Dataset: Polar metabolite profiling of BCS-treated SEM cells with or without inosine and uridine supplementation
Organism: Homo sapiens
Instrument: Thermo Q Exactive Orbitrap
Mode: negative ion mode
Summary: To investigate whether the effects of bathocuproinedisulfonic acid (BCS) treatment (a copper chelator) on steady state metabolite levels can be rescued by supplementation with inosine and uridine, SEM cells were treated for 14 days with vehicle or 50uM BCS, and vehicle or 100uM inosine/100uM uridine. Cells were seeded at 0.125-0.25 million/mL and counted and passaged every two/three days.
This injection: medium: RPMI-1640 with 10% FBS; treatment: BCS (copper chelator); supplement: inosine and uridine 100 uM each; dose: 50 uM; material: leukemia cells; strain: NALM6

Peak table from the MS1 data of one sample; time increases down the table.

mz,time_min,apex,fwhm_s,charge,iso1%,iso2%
842.560,1.89,1.2e6,42,1,52,-
819.561,1.89,8.4e5,14,-,-,-
822.582,1.89,5.8e5,40,-,-,-
736.178,1.89,5.1e5,23,-,-,-
721.159,1.89,5.0e5,8,-,-,-
826.563,1.89,4.9e5,11,-,-,-
845.578,1.89,3.5e5,9,-,-,-
98.398,1.89,3.2e5,13,-,-,-
852.582,1.89,3.0e5,8,-,-,-
416.947,1.89,2.5e5,9,-,-,-
265.148,1.91,1.2e6,17,-,-,-
835.536,1.91,9.8e5,23,-,-,-
742.542,1.91,9.3e5,37,-,-,-
794.557,1.91,9.0e5,29,-,-,-
870.590,1.91,8.7e5,67,1,47,-
241.218,1.91,7.2e5,18,-,-,-
485.050,1.91,5.8e5,8,-,-,-
340.203,1.91,5.4e5,15,-,-,-
837.553,1.91,5.1e5,18,-,-,-
866.560,1.91,5.0e5,8,-,-,-
393.770,1.91,4.9e5,10,-,-,-
306.995,1.91,4.7e5,6,-,-,-
761.520,1.91,4.0e5,9,-,-,-
528.272,1.91,3.6e5,7,-,-,-
268.983,1.91,3.2e5,8,-,-,-
108.004,1.93,6.5e5,7,-,-,-
447.134,1.93,5.7e5,10,-,-,-
106.996,1.93,4.4e5,8,-,-,-
379.026,1.95,1.4e6,13,-,-,-
312.172,1.95,9.1e5,20,-,-,-
482.756,1.95,7.8e5,13,-,-,-
225.011,1.95,4.3e5,7,-,-,-
740.527,1.95,2.9e5,9,-,-,-
735.174,1.96,9.7e5,23,-,-,-
251.096,1.96,9.3e5,21,-,-,-
812.547,1.96,9.1e5,24,-,-,-
786.533,1.96,9.1e5,25,-,-,-
532.032,1.96,7.2e5,14,-,-,-
150.016,1.96,5.2e5,31,-,-,-
746.513,1.96,5.1e5,13,-,-,-
869.579,1.96,4.0e5,17,-,-,-
954.045,1.96,3.6e5,9,-,-,-
94.995,1.96,3.0e5,8,-,-,-
763.565,1.98,1.2e6,61,-,-,-
379.210,1.98,7.5e5,10,-,-,-
862.559,1.98,4.5e5,31,-,-,-
305.019,2.00,1.6e6,16,-,-,-
94.226,2.00,1.2e6,13,-,-,-
482.254,2.00,1.2e6,19,-,-,-
105.752,2.00,1.2e6,32,-,-,-
334.001,2.00,9.5e5,13,-,-,-
108.004,2.00,7.7e5,13,-,-,-
750.194,2.00,6.9e5,18,-,-,-
375.249,2.00,6.7e5,10,-,-,-
94.336,2.00,5.6e5,17,-,-,-
106.996,2.00,4.9e5,13,-,-,-
94.335,2.00,4.3e5,25,-,-,-
269.131,2.00,4.0e5,47,-,-,-
230.995,2.00,3.8e5,19,-,-,-
107.992,2.00,3.8e5,10,-,-,-
212.003,2.02,1.7e6,18,-,-,-
248.080,2.02,1.4e6,16,-,-,-
792.543,2.02,1.4e6,56,-,-,-
168.967,2.02,1.4e6,17,-,-,-
185.970,2.02,1.3e6,23,-,-,-
422.763,2.02,1.3e6,11,-,-,-
94.753,2.02,1.2e6,30,-,-,-
122.992,2.02,1.1e6,11,-,-,-
318.998,2.02,1.0e6,19,-,-,-
290.990,2.02,1.0e6,18,-,-,-
337.013,2.02,8.9e5,10,-,-,-
248.582,2.02,8.5e5,9,-,-,-
227.017,2.02,7.9e5,16,-,-,-
289.023,2.02,6.1e5,18,-,-,-
154.964,2.02,5.9e5,16,-,-,-
485.992,2.02,4.7e5,42,-,-,-
98.398,2.02,3.9e5,8,-,-,-
164.019,2.02,3.5e5,29,-,-,-
878.977,2.04,1.3e6,17,1,44,-
818.558,2.04,1.3e6,54,-,-,-
382.998,2.04,1.3e6,18,-,-,-
410.978,2.04,1.1e6,24,-,-,-
426.987,2.04,1.0e6,23,-,-,-
836.549,2.04,9.9e5,30,-,-,-
861.555,2.04,7.4e5,22,-,-,-
227.998,2.04,4.5e5,11,-,-,-
277.975,2.04,3.5e5,15,-,-,-
394.006,2.04,3.4e5,18,-,-,-
259.977,2.04,3.4e5,10,-,-,-
226.007,2.06,1.0e6,17,-,-,-
547.962,2.06,9.9e5,17,-,-,-
844.575,2.06,8.7e5,32,-,-,-
179.018,2.06,7.8e5,38,-,-,-
279.160,2.06,7.7e5,21,-,-,-
351.005,2.06,7.4e5,11,-,-,-
363.978,2.06,7.1e5,21,-,-,-
135.987,2.06,5.9e5,25,-,-,-
506.978,2.06,5.1e5,23,-,-,-
316.011,2.06,5.0e5,31,-,-,-
94.113,2.08,1.3e6,30,-,-,-
